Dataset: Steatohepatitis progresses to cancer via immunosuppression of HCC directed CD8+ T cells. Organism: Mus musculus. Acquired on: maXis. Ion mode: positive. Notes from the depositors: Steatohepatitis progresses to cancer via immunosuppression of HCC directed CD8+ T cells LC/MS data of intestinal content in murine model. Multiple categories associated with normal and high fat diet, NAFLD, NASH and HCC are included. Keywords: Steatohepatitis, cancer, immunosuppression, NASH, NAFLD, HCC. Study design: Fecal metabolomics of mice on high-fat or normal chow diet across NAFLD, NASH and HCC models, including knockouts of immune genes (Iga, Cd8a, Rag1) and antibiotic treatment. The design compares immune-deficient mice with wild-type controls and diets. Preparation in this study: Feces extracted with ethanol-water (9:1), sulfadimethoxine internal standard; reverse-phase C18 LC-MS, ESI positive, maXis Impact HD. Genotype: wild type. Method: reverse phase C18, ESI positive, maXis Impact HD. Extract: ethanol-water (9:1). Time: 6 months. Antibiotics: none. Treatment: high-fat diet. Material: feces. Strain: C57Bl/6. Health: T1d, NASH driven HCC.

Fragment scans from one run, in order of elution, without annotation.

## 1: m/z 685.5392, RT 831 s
#m/z  abundance
165.0828  5
452.2335  5
489.4370  6
560.5077  5
619.5547  6
631.4708  5
642.5408  5
683.5496  34
683.6152  7
685.5457  100

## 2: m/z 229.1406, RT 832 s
#m/z  abundance
114.9810  5
125.0457  10
136.0979  7
142.9927  11
145.9560  10
162.9928  11
188.0949  8
229.1418  100

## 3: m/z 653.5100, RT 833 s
#m/z  abundance
149.1324  5
324.2074  5
331.2479  6
346.2453  11
348.2649  5
582.7539  5
586.5508  4
615.5364  5
651.4886  9
653.5139  100

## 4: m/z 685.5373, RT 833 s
#m/z  abundance
241.1977  6
263.1631  6
324.1980  5
575.5627  7
578.1917  6
631.4576  7
682.5518  9
683.5069  7
683.5616  37
685.5392  100

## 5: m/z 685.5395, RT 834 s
#m/z  abundance
164.0075  6
331.2175  3
339.3145  3
376.2762  4
595.7561  3
682.5522  5
683.3206  3
683.4825  3
683.5557  9
685.5394  100

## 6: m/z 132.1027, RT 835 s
#m/z  abundance
86.0986  78
112.0168  5
121.9674  11
132.1024  100

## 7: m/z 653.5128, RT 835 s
#m/z  abundance
132.0973  6
165.1606  5
177.9898  4
346.2462  7
484.1163  5
586.5208  10
611.3463  6
651.4995  10
651.5381  4
653.5072  100

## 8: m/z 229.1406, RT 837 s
#m/z  abundance
145.9645  6
163.9655  4
181.9753  7
185.8875  5
186.9876  16
187.1164  6
189.1113  9
213.1113  6
229.1388  100

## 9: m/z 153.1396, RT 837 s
#m/z  abundance
152.0811  9
152.1034  5
152.1217  10
153.1047  29
153.1385  100

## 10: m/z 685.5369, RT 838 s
#m/z  abundance
109.0986  4
167.0856  6
243.1376  4
287.1643  4
332.7280  5
445.3679  4
615.4724  4
635.5139  4
683.5563  23
685.5389  100

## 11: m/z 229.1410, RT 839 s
#m/z  abundance
104.9534  3
107.0711  3
163.9646  11
165.9613  4
186.9796  8
188.8929  3
189.1137  4
190.9012  3
201.1191  4
229.1414  100

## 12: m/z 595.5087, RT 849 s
#m/z  abundance
205.1997  9
263.9995  9
284.2692  7
296.3437  7
310.3104  8
389.1696  9
475.4715  13
574.5226  20
593.4918  14
595.5043  100

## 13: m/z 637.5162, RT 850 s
#m/z  abundance
141.0963  4
273.1805  4
330.2508  11
331.2557  3
590.5433  2
634.4457  15
635.0877  3
635.4417  7
635.4936  27
637.5182  100

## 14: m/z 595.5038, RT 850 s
#m/z  abundance
161.1365  5
173.1340  5
252.2631  5
310.3122  7
575.5419  8
576.5738  6
593.3956  5
593.4884  11
593.5286  6
595.5073  100

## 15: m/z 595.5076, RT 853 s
#m/z  abundance
236.2363  4
283.2750  5
310.3059  5
515.4803  4
575.5518  5
576.5897  7
592.4911  7
593.4069  4
593.4875  30
595.5071  100

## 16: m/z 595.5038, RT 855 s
#m/z  abundance
173.0907  5
195.1781  5
340.3030  4
546.4985  5
547.5075  4
575.5326  5
592.4778  6
593.4449  7
593.4846  15
595.5079  100

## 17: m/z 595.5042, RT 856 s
#m/z  abundance
76.0424  2
199.0927  3
217.1389  3
254.2310  3
305.3228  2
551.4318  2
577.5148  3
592.4771  3
593.4852  13
595.5086  100

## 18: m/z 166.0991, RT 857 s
#m/z  abundance
108.0826  38
121.0774  36
124.0865  100
125.1154  45
148.0857  38

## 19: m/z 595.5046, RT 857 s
#m/z  abundance
236.2245  4
252.1282  3
296.2708  3
343.3356  3
453.4204  5
529.5138  3
549.8097  3
592.4763  3
593.4910  14
595.5056  100

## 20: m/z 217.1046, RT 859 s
#m/z  abundance
160.0512  10
217.1042  100

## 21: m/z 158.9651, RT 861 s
#m/z  abundance
90.9772  100
91.9799  10

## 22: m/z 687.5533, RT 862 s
#m/z  abundance
263.1558  5
282.8317  4
410.3088  5
424.2439  4
617.5483  5
660.7485  5
684.4377  5
684.5516  11
685.5496  29
687.5551  100

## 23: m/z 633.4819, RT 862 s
#m/z  abundance
101.0778  5
264.2036  5
307.2710  7
324.2028  9
330.2584  10
620.0847  7
630.5408  8
631.4085  5
631.5342  23
633.4834  100

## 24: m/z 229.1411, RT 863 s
#m/z  abundance
90.9785  12
119.9743  6
145.9537  5
163.0090  8
163.9631  6
181.9753  5
184.8922  14
188.1153  3
200.1185  4
229.1405  100

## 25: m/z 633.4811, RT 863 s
#m/z  abundance
145.0998  7
169.1296  6
227.1013  13
324.2068  13
566.4695  6
630.5173  12
631.3958  9
631.4659  21
631.5183  27
633.4827  100

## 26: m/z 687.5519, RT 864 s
#m/z  abundance
118.0847  8
263.1656  17
430.3508  5
447.3763  7
487.4165  7
633.5103  8
684.4904  8
684.5659  8
685.5597  36
687.5549  100

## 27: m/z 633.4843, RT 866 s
#m/z  abundance
227.1019  4
267.1330  7
324.1981  6
330.2471  3
525.2446  4
565.4544  6
615.5399  4
631.4739  16
631.5154  7
633.4846  100

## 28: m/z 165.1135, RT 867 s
#m/z  abundance
123.0913  12
124.0760  10
125.0843  6
126.0696  9
137.1119  20
137.9858  8
148.0830  9
149.0222  8
165.1110  100

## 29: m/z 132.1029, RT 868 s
#m/z  abundance
86.0984  100
97.0118  5
109.0220  8
111.0209  9
121.9676  9
132.1034  84

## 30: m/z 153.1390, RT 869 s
#m/z  abundance
117.0622  7
153.1394  100

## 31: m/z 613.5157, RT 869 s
#m/z  abundance
145.1090  3
263.1530  4
280.2342  3
374.2264  3
473.3975  6
610.4855  3
611.3995  4
611.5036  28
611.6462  6
613.5143  100

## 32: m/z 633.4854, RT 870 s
#m/z  abundance
101.0738  5
133.0999  4
143.9108  3
324.2056  7
325.2080  3
330.2536  4
630.5172  5
631.4670  11
631.5245  16
633.4880  100

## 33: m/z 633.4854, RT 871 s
#m/z  abundance
241.1177  5
267.1357  5
324.2004  9
326.2280  5
327.2487  3
330.2592  3
630.5162  5
631.4429  4
631.5356  12
633.4844  100

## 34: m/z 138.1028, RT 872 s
#m/z  abundance
137.0691  5
137.1100  45
137.6557  7
138.1055  100
138.2422  11

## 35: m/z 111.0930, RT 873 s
#m/z  abundance
100.0155  11
106.0075  14
111.0918  100

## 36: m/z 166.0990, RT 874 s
#m/z  abundance
84.0498  9
107.0851  11
124.0898  25
125.0857  10
126.0939  9
139.0874  9
149.0598  8
149.0802  16
149.1114  9
166.0992  100

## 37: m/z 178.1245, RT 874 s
#m/z  abundance
91.0529  10
119.0552  11
137.0725  10
137.1118  9
138.1122  6
165.9982  8
178.1242  100

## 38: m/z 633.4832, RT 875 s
#m/z  abundance
101.0725  5
226.9515  7
324.2124  6
326.2178  4
362.9180  4
615.5355  6
630.5040  7
631.4591  6
631.5306  17
633.4819  100

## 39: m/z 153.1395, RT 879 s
#m/z  abundance
93.0700  1
94.0687  1
109.0791  1
110.0980  1
112.0991  2
114.1130  1
124.1035  2
153.1397  100

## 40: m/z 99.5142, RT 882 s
#m/z  abundance
87.9341  4
88.0075  62
88.0336  4
88.0991  3
89.0047  15
97.0115  100
97.0908  6
97.9785  6
98.0085  27

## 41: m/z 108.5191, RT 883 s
#m/z  abundance
79.0025  34
86.1012  31
88.0051  28
97.0112  48
98.0167  100
98.9525  32
100.0134  23
104.8585  23
106.0139  29
107.0172  43

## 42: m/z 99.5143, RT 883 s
#m/z  abundance
79.0021  5
88.0076  44
89.0031  5
92.9490  7
96.0127  5
97.0116  100
98.0091  20

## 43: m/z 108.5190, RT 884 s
#m/z  abundance
79.0011  8
82.0151  9
87.0090  53
88.0085  34
89.0110  7
96.0120  27
97.0114  26
98.0160  100
99.9551  7
100.0132  10

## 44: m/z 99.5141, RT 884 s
#m/z  abundance
74.9400  3
79.0020  9
87.0060  9
88.0057  27
89.0038  4
96.0139  6
97.0114  100
98.0087  18

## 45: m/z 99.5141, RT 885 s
#m/z  abundance
74.9398  3
78.0012  4
87.0072  30
88.0067  26
88.0245  4
90.9471  4
96.0107  44
97.0118  100
98.0079  11

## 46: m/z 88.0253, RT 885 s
#m/z  abundance
74.9397  7
78.0007  22
79.9437  12
85.0084  20
86.0074  100

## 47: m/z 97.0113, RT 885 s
#m/z  abundance
78.0003  22
86.0085  26
87.0050  100
87.0603  11
88.0050  8
88.0269  10
90.9513  34
94.0112  9
95.0154  25
97.0140  11

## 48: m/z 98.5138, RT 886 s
#m/z  abundance
78.0011  9
87.0066  100
88.0049  7
90.0114  3
96.0114  79
97.0118  23

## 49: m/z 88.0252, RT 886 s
#m/z  abundance
78.0012  91
83.0008  15
86.0085  100
88.0279  10

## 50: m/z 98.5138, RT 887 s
#m/z  abundance
78.0020  7
86.0095  10
87.0064  99
88.0074  5
90.9497  7
95.0144  10
96.0109  100

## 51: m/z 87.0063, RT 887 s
#m/z  abundance
75.0116  98
77.0025  100
78.0003  54

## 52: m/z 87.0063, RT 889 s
#m/z  abundance
76.9980  50
78.0036  100
84.0150  44
87.0062  96

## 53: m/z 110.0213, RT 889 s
#m/z  abundance
78.0017  10
86.0087  8
87.0065  100
95.0138  5
96.0111  70
98.0163  8
99.0149  34
99.9499  4
105.0159  6
110.0215  5

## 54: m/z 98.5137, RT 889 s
#m/z  abundance
78.0019  9
82.9991  3
86.0081  7
87.0062  100
88.9538  3
90.9503  5
95.0133  10
96.0114  99
97.0118  9

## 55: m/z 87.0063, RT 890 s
#m/z  abundance
77.0038  23
82.0013  29
87.0074  100

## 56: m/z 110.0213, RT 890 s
#m/z  abundance
78.0015  10
86.0087  9
87.0062  100
96.0113  67
97.0116  7
98.0153  10
99.0150  35
99.9489  4
105.0155  9
108.0199  4

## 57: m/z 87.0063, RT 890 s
#m/z  abundance
85.5220  3
86.0081  100
86.9545  8
87.0061  42

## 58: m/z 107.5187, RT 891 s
#m/z  abundance
84.0177  7
86.0080  100
87.0070  28
88.9318  6
93.0217  13
95.0139  78
96.0107  6
98.0183  10
99.0176  7
104.0170  10

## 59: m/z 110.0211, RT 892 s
#m/z  abundance
78.0014  9
86.0083  7
87.0062  100
95.0139  3
96.0110  61
98.0150  12
99.0151  33
99.9497  3
105.0160  7
108.0191  3

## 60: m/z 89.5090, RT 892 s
#m/z  abundance
78.0014  7
86.0090  10
87.0064  100

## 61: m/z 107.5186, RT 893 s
#m/z  abundance
84.0155  10
86.0088  100
87.0064  65
93.0220  41
95.0132  52
96.0112  28
97.9562  11
98.0175  18
99.0153  13
102.0266  12

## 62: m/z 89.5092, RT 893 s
#m/z  abundance
78.0012  8
86.0089  9
87.0062  100

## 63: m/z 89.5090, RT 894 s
#m/z  abundance
78.0021  9
86.0087  9
87.0060  100

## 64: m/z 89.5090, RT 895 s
#m/z  abundance
78.0018  7
86.0087  11
87.0061  100

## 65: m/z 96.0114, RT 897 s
#m/z  abundance
78.0011  11
86.0086  16
87.0064  100
90.9508  9
96.0117  51

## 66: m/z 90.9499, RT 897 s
#m/z  abundance
78.0024  4
87.0068  100
90.9492  25

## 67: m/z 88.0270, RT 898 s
#m/z  abundance
74.9361  13
76.9333  13
78.0015  100
79.9321  10
81.9416  13
84.9476  12
86.0084  43
86.0621  10
86.0989  10
88.0260  33

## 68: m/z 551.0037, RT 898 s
#m/z  abundance
115.9610  14
133.9711  10
525.9948  11
526.9955  100
527.4956  22
527.9990  10
538.0024  6
538.5012  51
539.0066  20
539.5008  15

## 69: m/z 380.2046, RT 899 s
#m/z  abundance
227.0515  12
258.8696  9
313.2036  12
320.9328  9
334.1640  10
337.1873  29
339.1867  9
355.1928  100
356.1957  21
357.1910  13

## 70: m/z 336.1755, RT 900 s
#m/z  abundance
79.0526  76
91.0591  100
166.0157  60
190.8728  71
243.0458  100
264.9076  69
269.0930  62
308.8973  71
310.9121  62
334.1555  80
